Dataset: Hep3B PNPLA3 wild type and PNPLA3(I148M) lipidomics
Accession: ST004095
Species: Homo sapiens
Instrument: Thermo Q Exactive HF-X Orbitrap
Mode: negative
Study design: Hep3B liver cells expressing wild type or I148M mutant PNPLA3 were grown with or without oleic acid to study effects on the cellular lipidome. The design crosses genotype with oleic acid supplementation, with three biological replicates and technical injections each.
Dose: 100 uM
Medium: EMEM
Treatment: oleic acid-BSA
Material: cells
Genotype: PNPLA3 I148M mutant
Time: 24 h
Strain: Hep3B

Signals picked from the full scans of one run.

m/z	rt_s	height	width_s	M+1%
1486.084	771	1.2e7	6	87
810.527	771	6.5e6	9	40
872.498	771	9.6e5	9	50
743.929	771	5.9e5	10	-
281.249	771	4.7e5	7	-
1009.904	771	3.9e5	4	-
762.529	771	2.1e6	11	41
1508.067	771	5.9e5	8	103
743.901	771	5.0e5	7	-
748.469	772	1.3e6	8	-
742.641	772	9.3e5	9	-
749.485	772	6.5e5	8	-
737.671	772	5.9e5	8	-
214.372	772	5.1e5	6	-
742.371	772	4.9e5	6	101
742.601	773	1.9e6	9	49
856.528	773	5.2e5	9	63
855.595	774	3.4e6	18	-
1538.104	774	4.1e5	11	-
792.554	775	1.8e7	8	53
1027.866	776	4.0e6	9	70
1510.084	776	3.3e6	7	96
1095.853	776	7.4e5	10	77
1532.073	776	5.2e5	5	75
814.561	777	4.0e6	17	53
1561.103	777	5.9e5	10	50
880.526	777	4.6e5	10	63
1552.131	777	2.0e6	9	87
766.922	777	8.1e5	9	42
1526.116	777	8.0e5	9	93
766.136	777	7.3e5	8	-
749.533	777	5.2e5	5	-
766.539	778	2.7e8	8	49
1534.084	778	5.8e6	6	90
834.527	778	4.8e6	9	50
1007.898	778	1.3e6	6	71
766.151	778	1.0e6	6	50
766.952	778	5.4e5	6	-
581.526	778	5.2e5	21	-
788.545	779	2.8e7	12	49
896.497	779	8.2e5	8	78
596.526	779	8.1e5	9	42
1560.100	779	4.5e5	10	-
745.609	780	1.7e6	25	-
818.567	780	1.6e6	8	48
1556.083	780	1.3e6	7	89
772.759	780	6.0e5	10	-
915.595	781	6.8e5	6	70
913.581	781	5.8e5	6	58
760.395	781	5.8e5	10	-
726.645	781	4.8e5	22	-
584.525	782	5.5e5	7	48
235.926	784	1.9e6	3	-
249.978	784	7.3e5	3	-
860.542	784	5.1e5	7	53
775.550	785	1.7e6	11	60
856.607	788	2.8e6	49	49
889.582	799	4.0e6	6	56
813.598	800	1.8e6	17	48
797.604	800	9.9e5	22	54
1277.810	800	7.9e5	7	77
793.629	800	7.2e5	18	51
774.545	801	3.2e6	7	49
754.540	801	1.1e6	8	47
1150.747	803	4.2e5	8	66
780.556	806	7.5e5	9	44
792.579	810	1.5e6	9	46
1124.731	810	5.3e5	7	67
794.571	814	2.8e6	10	51
762.566	814	6.3e5	22	-
756.555	815	3.1e6	10	47
792.557	816	2.8e6	7	51
730.540	816	6.7e6	9	45
844.608	816	1.7e6	21	52
700.529	816	1.3e6	10	47
768.556	817	2.4e7	7	50
818.593	817	5.3e6	24	49
836.543	817	1.5e6	7	51
882.623	817	8.9e5	20	-
1176.763	817	8.7e5	7	85
788.583	820	6.3e5	22	48
883.627	820	4.8e5	18	33
726.545	821	6.5e5	11	51
820.593	824	1.5e6	14	48
1261.815	824	9.2e5	7	77
750.545	826	2.9e6	8	49
888.625	828	8.2e5	7	56
780.556	829	2.3e6	7	49
802.561	829	4.9e5	64	48
908.639	829	4.4e5	24	62
1150.747	830	5.6e5	7	61
610.542	831	4.3e6	7	42
678.529	831	3.3e6	7	43
776.561	832	6.4e5	7	54
248.960	836	4.9e6	58	5
1050.677	836	8.1e5	8	62
1235.799	838	6.5e5	6	69
764.581	838	6.0e5	25	44
790.597	839	1.5e6	25	45
226.978	840	4.8e5	26	-
821.591	840	4.8e5	8	28
862.559	843	4.4e5	8	60
794.571	844	7.7e6	7	51
844.585	845	2.7e6	7	52
768.555	847	1.1e7	7	50
836.543	847	6.8e5	7	54
891.597	847	5.1e5	7	66
636.557	851	8.8e5	6	46
704.545	851	6.7e5	6	40
829.645	852	2.8e6	11	53
968.582	853	4.0e5	11	51
832.608	855	3.4e7	26	53
803.629	855	2.6e6	19	51
900.595	855	2.1e6	15	48
818.572	855	5.2e5	5	49
820.587	856	3.6e6	7	50
718.540	859	3.4e6	8	46
806.592	860	8.9e6	16	48
874.579	860	4.2e5	13	45
770.571	861	4.6e7	8	48
926.610	861	1.2e6	20	52
888.624	861	6.1e5	7	46
1584.192	861	4.1e5	7	80
838.558	861	1.9e6	8	59
858.623	862	2.6e7	17	53
816.576	862	1.1e6	30	51
855.660	863	7.8e6	13	52
1558.178	863	7.6e5	11	101
798.604	863	5.7e5	46	46
1516.131	863	4.6e5	7	127
852.658	864	5.3e5	7	54
744.555	865	8.3e7	8	45
1532.162	865	7.1e5	9	105
812.543	866	3.3e6	9	50
1490.116	866	8.5e5	6	104
874.513	867	6.8e5	9	-
842.592	868	2.8e6	14	46
609.558	868	8.6e5	20	44
820.587	869	5.8e6	8	54
1381.857	869	2.4e6	7	77
782.571	869	7.7e5	8	54
880.530	869	5.1e5	11	45
1194.773	870	1.1e6	6	64
846.601	873	8.0e5	8	51
677.545	877	5.5e5	20	44
794.571	878	3.4e6	7	51
796.585	879	1.4e6	10	-
829.645	881	2.6e6	18	53
1355.841	882	8.9e5	8	73
1178.778	893	8.2e6	7	70
813.598	893	1.7e6	34	49
1246.765	893	1.0e6	7	67
797.602	893	9.1e5	35	-
793.629	893	7.7e5	33	45
770.571	899	2.4e6	8	50
1482.904	900	3.9e5	7	76
1381.857	901	4.5e5	7	86
843.660	902	1.8e6	18	54
802.577	902	1.1e6	8	53
1279.825	904	7.1e5	6	75
822.603	905	9.5e5	8	51
683.528	906	3.8e5	7	45
1152.762	907	2.9e6	6	68
639.521	907	2.8e6	6	40
293.176	907	6.3e5	13	22
784.587	907	4.1e5	12	49
1027.866	908	4.5e5	11	69
745.610	909	2.6e6	11	50
729.616	909	1.5e6	11	48
242.943	909	7.6e5	12	5
310.931	909	5.5e5	8	7
481.463	909	5.1e5	12	36
378.918	909	4.6e5	9	5
248.960	910	1.7e7	12	5
665.537	910	9.2e6	6	45
709.544	910	6.5e5	7	40
316.948	910	5.8e5	8	9
467.447	910	5.3e5	12	35
1286.073	910	4.7e5	5	87
384.935	911	7.7e5	13	8
725.642	911	6.7e5	13	45
689.536	912	1.0e6	5	48
1016.726	913	6.1e5	7	66
796.587	914	7.7e5	8	-
758.571	914	7.2e5	10	49
728.561	916	6.1e5	9	48
870.669	917	5.0e5	6	58
1466.910	921	5.1e5	6	81
226.978	923	7.0e5	25	-
778.576	925	1.6e6	7	49
817.646	925	6.5e5	21	52
1178.778	925	9.5e5	7	68
732.577	927	3.3e6	6	46
664.589	927	2.5e6	6	43
1263.831	927	1.2e6	6	78
890.640	929	7.5e5	7	46
706.561	931	1.4e6	6	48
638.573	931	1.3e6	6	46
872.617	936	8.3e5	7	51
1052.693	936	7.0e5	6	68
